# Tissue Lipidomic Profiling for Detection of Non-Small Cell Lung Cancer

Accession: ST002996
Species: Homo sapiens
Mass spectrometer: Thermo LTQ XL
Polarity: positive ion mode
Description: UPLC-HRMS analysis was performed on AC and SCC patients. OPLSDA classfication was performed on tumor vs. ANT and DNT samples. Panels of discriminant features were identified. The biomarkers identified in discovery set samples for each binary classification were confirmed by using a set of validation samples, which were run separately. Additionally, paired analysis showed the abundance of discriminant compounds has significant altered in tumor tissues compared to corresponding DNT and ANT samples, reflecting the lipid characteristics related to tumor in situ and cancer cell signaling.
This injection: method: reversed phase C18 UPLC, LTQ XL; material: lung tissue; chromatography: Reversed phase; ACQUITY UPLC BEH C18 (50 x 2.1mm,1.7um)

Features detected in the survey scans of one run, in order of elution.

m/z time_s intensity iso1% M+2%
565.573 803 3.4e5 39 2
102.128 803 2.6e5 6 -
121.123 805 1.4e5 - -
686.581 809 1.7e5 37 -
772.595 812 1.2e5 26 4
716.569 812 7.8e4 18 -
102.128 813 2.2e5 - -
121.123 813 1.2e5 - -
598.585 815 8.6e5 41 7
662.581 815 2.8e5 40 3
746.582 820 2.9e6 46 12
1492.153 820 1.6e5 90 24
688.597 822 1.2e5 29 4
756.644 823 6.4e4 24 5
758.233 824 8.8e5 72 60
808.678 828 1.6e5 32 5
102.128 831 2.6e5 - -
121.123 831 1.4e5 - -
787.679 831 1.3e5 25 4
824.664 831 1.1e5 23 4
102.128 834 2.7e5 - -
772.595 834 1.1e5 24 4
646.586 835 2.3e5 38 3
620.569 835 8.1e4 23 4
866.674 835 6.9e4 25 7
102.128 836 2.6e5 - -
384.352 838 4.8e5 25 -
761.665 839 3.6e5 44 4
338.345 839 6.8e4 14 -
799.681 840 8.2e5 52 10
780.602 840 7.9e5 50 11
746.615 840 2.3e5 38 3
813.697 844 1.6e6 53 14
831.707 844 4.7e5 55 8
772.632 844 8.8e4 16 3
844.619 847 1.4e5 22 3
776.627 847 9.5e4 4 3
773.665 849 5.8e5 50 3
802.643 849 6.6e4 24 4
662.583 852 4.8e6 45 11
586.549 852 3.1e5 37 3
825.697 852 2.2e5 38 3
667.535 852 2.1e5 32 4
688.596 852 9.7e4 31 -
850.682 852 9.5e4 18 4
612.566 857 1.2e6 42 8
748.634 857 1.1e6 47 9
121.123 857 1.7e5 - -
818.604 857 1.5e5 22 4
782.617 857 9.3e4 18 3
829.691 857 8.8e4 19 -
876.699 860 6.3e5 57 8
774.652 860 2.2e5 30 -
824.665 860 1.2e5 19 -
552.578 860 6.5e4 - -
578.595 863 2.4e5 37 -
780.603 863 2.3e5 34 2
704.569 863 9.1e4 - -
638.582 865 2.6e6 43 10
730.586 865 1.0e6 47 8
121.123 865 2.1e5 - -
643.535 865 1.1e5 - -
177.036 865 1.0e5 - -
665.598 865 9.7e4 - -
832.632 865 7.0e4 - -
852.696 868 1.4e5 22 -
647.466 871 6.0e5 47 -
813.694 873 2.6e7 53 15
121.123 873 3.3e5 - -
812.698 873 6.5e4 - -
790.641 876 1.2e5 - -
787.681 878 7.3e6 50 13
646.621 878 1.1e6 45 9
839.709 878 1.0e6 55 10
664.595 878 3.0e5 41 4
594.587 878 1.0e5 31 -
620.605 881 1.5e5 37 3
508.551 886 1.3e5 25 -
832.253 889 6.1e5 81 70
690.614 889 3.7e5 46 5
810.697 889 3.5e5 53 -
102.128 889 2.0e5 - -
774.613 889 8.8e4 17 -
815.710 892 1.9e6 50 13
784.681 892 3.6e5 49 -
593.606 892 1.3e5 22 -
177.036 892 1.1e5 - -
648.637 894 2.5e5 38 -
666.648 894 9.0e4 21 -
827.712 897 6.5e5 55 8
878.714 897 4.1e5 55 5
790.701 897 2.5e5 10 -
121.123 897 2.2e5 - -
608.606 897 7.6e4 19 -
801.699 900 4.2e6 53 15
634.623 900 2.6e5 42 -
833.721 900 1.1e5 28 -
579.542 900 8.2e4 - -
640.597 902 7.2e5 44 -
614.581 902 5.6e5 40 5
